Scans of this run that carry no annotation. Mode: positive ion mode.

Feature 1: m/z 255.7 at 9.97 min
[
95.3,11
139.0,5
179.7,7
180.8,4
194.9,8
199.0,24
218.6,8
220.3,12
222.8,21
228.7,10
236.9,26
237.8,20
238.8,100
255.6,5
]

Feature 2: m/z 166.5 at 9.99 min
[
72.9,5
87.0,19
103.7,4
104.9,7
106.8,15
120.0,9
124.1,4
130.6,16
134.9,9
148.7,100
149.5,7
152.3,7
152.9,12
]

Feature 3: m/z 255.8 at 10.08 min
[
100.9,6
127.2,8
130.7,9
132.9,9
136.0,8
157.9,6
162.9,6
178.7,10
184.9,21
187.2,8
197.2,4
199.0,12
201.0,28
204.9,13
219.1,7
220.2,21
221.0,5
223.0,5
227.7,10
236.8,97
238.0,75
238.9,100
]

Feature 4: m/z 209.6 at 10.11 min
[
70.4,25
105.6,44
106.9,23
120.9,49
126.7,17
134.8,23
140.6,16
148.8,29
150.9,42
152.9,5
155.7,9
162.9,7
167.0,21
172.9,55
173.7,9
176.7,32
191.0,100
192.0,22
192.7,92
194.9,72
195.7,57
209.9,19
]

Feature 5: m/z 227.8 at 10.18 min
[
94.7,5
114.0,7
135.1,6
153.2,7
190.9,6
192.0,5
208.9,21
210.0,13
210.8,100
212.5,6
]

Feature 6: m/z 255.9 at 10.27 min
[
106.8,4
121.0,5
135.1,6
156.9,7
162.8,5
177.1,7
201.1,10
216.8,7
220.7,7
222.8,12
227.7,6
237.0,18
238.2,26
238.8,100
240.2,9
]

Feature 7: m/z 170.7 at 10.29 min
[
111.8,4
124.6,5
134.8,15
142.8,5
152.8,100
170.6,13
]

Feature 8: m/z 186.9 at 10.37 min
[
71.0,7
86.9,7
107.9,7
118.0,6
126.8,18
136.8,6
140.9,4
141.8,6
143.6,7
144.8,11
150.7,29
154.9,7
168.8,100
169.9,9
172.8,16
183.7,11
187.0,7
]

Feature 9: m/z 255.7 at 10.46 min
[
73.8,5
87.8,5
131.8,5
149.3,12
150.6,8
153.1,6
158.3,6
162.9,8
166.9,10
167.6,7
195.2,10
196.0,6
196.7,7
199.9,10
218.8,31
219.5,22
220.7,29
236.9,41
238.0,57
238.8,100
240.8,14
255.6,11
]

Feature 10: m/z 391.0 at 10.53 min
[
149.0,100
163.0,11
166.1,6
166.8,41
260.3,20
278.7,73
]

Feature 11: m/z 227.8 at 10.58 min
[
95.1,10
114.0,9
134.9,5
135.8,5
176.7,10
180.9,12
185.0,5
185.8,4
190.9,14
194.8,6
196.0,4
208.1,5
208.9,12
209.9,16
210.7,100
]

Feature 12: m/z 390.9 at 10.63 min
[
149.1,100
163.0,9
166.7,49
180.8,7
251.2,7
260.4,30
278.8,84
]

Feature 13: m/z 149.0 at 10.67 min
[
62.9,21
86.9,8
90.7,11
101.6,8
105.0,72
106.9,31
116.5,100
121.1,10
129.9,23
130.9,59
132.0,4
134.8,85
136.8,12
146.6,5
148.8,32
]

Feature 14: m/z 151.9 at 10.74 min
[
44.5,5
88.8,39
89.7,11
106.9,12
132.9,33
134.2,21
134.8,100
]

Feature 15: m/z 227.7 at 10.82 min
[
94.0,12
95.0,5
108.7,13
114.0,19
121.2,5
124.5,5
127.0,7
134.9,10
138.7,7
157.0,10
168.9,9
177.1,11
180.9,16
184.7,9
194.9,6
200.0,4
208.9,57
210.0,32
210.7,100
]

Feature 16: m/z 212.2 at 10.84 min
[
68.9,6
134.8,8
136.8,7
138.0,9
149.1,18
150.0,57
158.9,15
164.9,5
173.3,5
175.2,5
175.9,7
179.5,5
183.0,5
194.0,15
194.8,100
197.0,4
202.7,4
208.8,5
]

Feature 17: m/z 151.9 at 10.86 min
[
88.8,19
92.8,4
108.8,5
133.0,9
134.0,22
134.8,100
]

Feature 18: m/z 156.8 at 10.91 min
[
57.8,9
68.0,4
72.0,5
84.8,6
93.2,11
96.9,7
101.1,4
110.3,6
110.9,13
120.8,8
124.9,5
138.1,22
138.8,100
156.4,12
]

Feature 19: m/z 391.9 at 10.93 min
[
149.0,100
163.0,9
166.8,57
180.8,7
260.5,11
261.6,4
278.7,53
]

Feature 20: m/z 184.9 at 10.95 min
[
71.0,5
105.3,4
106.7,9
121.0,13
123.8,6
138.9,13
147.2,9
148.9,25
152.8,11
154.0,4
155.7,5
165.9,20
166.8,100
]

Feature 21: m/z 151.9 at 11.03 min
[
44.7,10
88.8,18
106.9,7
132.8,17
134.7,100
]

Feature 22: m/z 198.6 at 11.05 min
[
109.1,5
111.0,7
118.8,5
120.9,6
124.8,8
138.9,8
142.9,6
152.1,11
157.1,20
162.6,27
163.3,8
166.6,8
179.8,23
180.9,100
182.3,11
]

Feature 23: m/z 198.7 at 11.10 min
[
67.0,16
73.7,11
84.8,5
96.5,10
112.6,6
121.1,6
126.9,4
137.8,11
138.9,9
153.0,8
162.9,58
166.4,26
167.0,4
169.2,13
170.0,7
171.4,7
180.0,43
180.9,100
]

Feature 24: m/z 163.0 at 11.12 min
[
59.6,6
86.9,4
88.8,27
100.5,19
104.9,54
105.5,21
106.8,100
120.8,4
126.8,7
129.6,5
130.8,4
134.1,9
135.0,6
144.9,19
162.8,5
]

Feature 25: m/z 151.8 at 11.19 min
[
44.6,5
88.8,10
92.9,5
123.1,4
133.0,15
133.8,10
134.8,100
]

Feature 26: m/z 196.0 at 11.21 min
[
89.0,8
122.2,7
127.0,5
130.0,7
132.9,7
134.1,5
137.7,9
160.4,8
162.9,16
163.8,38
177.0,39
178.8,100
181.0,14
181.8,11
186.8,11
]

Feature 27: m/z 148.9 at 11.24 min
[
55.0,13
72.9,19
86.9,5
105.0,15
116.8,100
121.2,8
130.7,30
132.1,24
134.7,23
]

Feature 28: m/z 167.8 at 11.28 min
[
106.8,10
124.8,9
148.9,24
150.7,100
152.5,4
]

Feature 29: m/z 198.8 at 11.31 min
[
66.7,9
80.9,9
84.8,7
93.1,8
94.7,7
98.8,6
105.0,8
114.3,11
120.9,15
123.7,6
134.6,5
138.8,9
140.7,16
152.8,25
155.0,15
162.9,11
166.6,35
169.0,4
180.9,100
181.9,8
187.5,6
198.7,18
]

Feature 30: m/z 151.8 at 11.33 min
[
88.8,20
132.7,18
134.7,100
]

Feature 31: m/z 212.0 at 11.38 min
[
148.9,100
149.9,27
175.7,9
192.9,9
193.9,7
194.9,19
]

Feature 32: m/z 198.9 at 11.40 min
[
71.0,9
94.9,6
104.9,5
106.6,5
112.8,6
119.9,5
140.6,5
150.8,4
152.0,5
163.0,35
165.9,6
166.6,22
168.5,5
172.8,5
179.9,6
180.9,100
181.6,13
]

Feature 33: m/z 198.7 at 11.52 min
[
66.8,7
80.8,5
111.0,5
149.0,12
152.1,16
161.8,8
162.8,28
166.9,11
178.6,4
179.9,21
180.9,100
198.8,9
]

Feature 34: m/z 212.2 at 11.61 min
[
84.0,5
95.0,5
96.0,7
96.9,4
109.5,11
122.6,8
126.8,4
128.3,5
135.0,13
149.2,32
150.0,100
154.8,6
164.9,15
165.7,14
169.7,21
174.8,15
176.5,16
193.1,40
193.9,15
194.9,98
212.0,20
]

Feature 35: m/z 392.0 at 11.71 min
[
149.0,100
149.9,7
163.1,11
166.8,49
180.5,9
260.5,14
261.4,7
278.8,56
]

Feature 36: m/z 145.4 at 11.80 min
[
84.7,28
85.9,12
100.8,11
116.7,33
126.8,100
128.5,38
]

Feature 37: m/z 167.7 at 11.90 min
[
104.9,8
105.7,5
106.9,5
109.0,6
111.1,5
120.9,5
132.1,10
146.5,7
149.0,15
150.0,18
150.9,100
152.7,12
]

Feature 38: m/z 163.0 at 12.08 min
[
82.9,10
88.9,55
100.2,10
100.9,23
105.0,96
105.9,20
106.8,100
116.9,5
119.1,8
120.6,6
124.5,5
138.4,6
144.7,57
145.9,16
]

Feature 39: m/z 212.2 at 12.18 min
[
123.1,17
134.8,13
149.2,27
150.0,100
152.2,9
153.0,7
158.7,12
162.6,6
164.7,17
175.1,5
176.5,14
192.8,4
194.3,36
194.9,75
197.9,62
212.1,17
]

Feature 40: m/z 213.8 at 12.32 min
[
78.8,38
95.1,11
98.9,23
121.1,12
134.8,20
136.6,10
138.9,6
148.9,5
151.2,18
157.6,52
166.8,13
176.8,47
178.1,5
180.5,24
182.0,30
184.8,20
194.9,100
196.0,34
196.9,49
198.6,6
]

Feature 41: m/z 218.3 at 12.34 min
[
162.3,4
164.7,6
171.9,5
182.1,8
182.9,18
184.9,6
186.2,7
190.9,10
199.6,27
200.7,100
203.0,6
]

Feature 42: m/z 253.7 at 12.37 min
[
86.9,22
151.0,8
152.9,11
156.7,7
192.7,20
197.1,10
200.2,11
207.9,16
208.7,8
210.1,5
216.5,7
227.7,17
235.0,35
235.9,14
236.8,100
238.6,5
242.7,7
]

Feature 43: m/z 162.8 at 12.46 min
[
74.9,10
88.9,36
101.1,36
105.0,84
106.0,7
106.9,100
118.3,7
130.6,17
134.7,6
138.4,6
144.7,57
148.8,14
]

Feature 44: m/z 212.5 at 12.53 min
[
105.7,6
107.0,8
124.0,5
125.0,5
126.8,12
148.9,15
150.0,46
151.0,14
154.8,4
158.8,7
166.0,5
176.6,17
194.9,100
198.9,5
]

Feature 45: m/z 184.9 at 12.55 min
[
56.8,5
92.8,12
107.3,8
108.8,10
126.9,11
130.9,7
138.8,8
148.8,30
152.9,17
165.0,6
166.8,100
184.7,5
]

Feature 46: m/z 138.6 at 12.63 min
[
62.6,7
80.7,9
92.6,22
97.0,30
110.8,68
120.8,100
]

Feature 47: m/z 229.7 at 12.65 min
[
98.0,7
108.9,13
110.9,7
150.7,6
154.5,5
164.5,5
172.8,4
175.6,9
176.9,13
182.8,11
193.1,15
196.1,11
197.0,6
197.9,5
211.9,100
212.7,56
214.5,9
229.4,4
]

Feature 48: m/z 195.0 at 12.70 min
[
88.4,9
90.4,17
101.1,13
120.5,11
132.4,22
135.0,23
137.0,22
138.0,35
151.1,8
157.0,9
159.0,9
163.0,50
171.0,10
175.6,17
176.8,100
178.0,32
179.6,10
180.6,6
]

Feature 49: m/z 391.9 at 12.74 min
[
149.0,100
150.0,9
163.1,7
166.7,73
167.9,6
180.9,4
260.5,10
278.8,66
279.7,10
]

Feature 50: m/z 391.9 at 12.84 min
[
149.1,100
163.0,9
166.7,50
180.7,6
260.4,10
278.8,59
279.8,5
]

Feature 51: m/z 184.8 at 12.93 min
[
68.8,8
70.7,4
82.5,6
106.6,10
109.0,7
123.7,15
134.8,5
140.9,9
149.0,11
165.9,10
166.8,100
]

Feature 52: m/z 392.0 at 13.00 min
[
149.0,100
163.0,10
166.0,5
166.8,51
167.7,6
180.7,8
260.5,15
278.7,69
279.7,5
]

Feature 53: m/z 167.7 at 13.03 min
[
105.2,10
107.0,9
107.8,8
124.6,6
134.8,8
138.7,11
146.6,7
148.7,22
150.1,24
150.8,100
152.7,14
]

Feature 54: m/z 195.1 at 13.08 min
[
73.9,38
88.8,23
94.9,23
118.9,27
134.9,51
138.0,63
139.0,41
140.3,11
146.1,9
147.8,27
149.1,47
150.4,6
153.2,22
159.2,17
162.0,66
163.0,65
170.1,16
177.0,100
177.6,65
179.9,11
195.3,5
]

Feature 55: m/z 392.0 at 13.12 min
[
112.7,5
149.0,100
150.0,5
163.0,14
166.8,77
180.8,11
259.7,6
260.6,16
278.8,100
279.9,5
]

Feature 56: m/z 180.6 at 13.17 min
[
68.8,4
120.9,6
136.4,5
138.0,5
145.1,11
162.7,100
]

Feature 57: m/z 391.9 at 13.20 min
[
149.0,100
162.9,10
166.8,54
180.7,13
260.5,11
261.6,5
278.7,64
279.8,5
]

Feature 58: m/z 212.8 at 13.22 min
[
82.2,14
101.0,7
121.2,6
134.9,15
149.0,8
150.1,38
151.1,5
152.9,10
166.0,17
167.6,5
169.9,5
170.7,18
176.9,38
180.7,22
194.7,100
204.6,9
209.1,6
212.7,6
]

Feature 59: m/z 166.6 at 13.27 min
[
71.0,19
77.3,11
81.0,31
87.3,10
94.7,7
104.6,6
106.8,7
111.0,6
120.1,47
121.0,28
130.7,18
134.7,41
139.1,7
147.7,17
148.8,100
151.8,28
152.6,52
166.4,16
]

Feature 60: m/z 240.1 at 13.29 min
[
98.8,10
106.7,19
109.1,7
122.8,14
123.6,9
134.8,8
145.1,16
147.0,5
155.1,4
162.8,100
163.9,78
187.1,57
193.3,21
205.1,14
206.9,35
207.6,13
209.1,7
221.4,31
222.8,49
240.3,27
]

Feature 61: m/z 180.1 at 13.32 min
[
161.9,23
162.8,100
]

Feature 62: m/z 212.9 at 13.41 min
[
94.4,7
110.6,4
138.4,9
149.0,36
150.0,28
150.8,5
152.8,6
156.7,4
166.8,5
170.8,10
177.6,10
180.8,12
186.9,4
194.9,100
198.9,6
]

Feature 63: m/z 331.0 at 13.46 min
[
164.5,5
202.5,5
252.7,9
277.0,18
295.0,100
313.2,16
330.7,7
]

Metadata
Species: Pseudomonas aeruginosa
Instrument: LCQ Advantage
Treatment: taurolithocholic acid (TLCA)
Strain: PA14
Title: Biofilm inhibitor taurolithocholic acid alters colony morphology, specialized metabolism, and virulence of Pseudomonas aeruginosa
Repository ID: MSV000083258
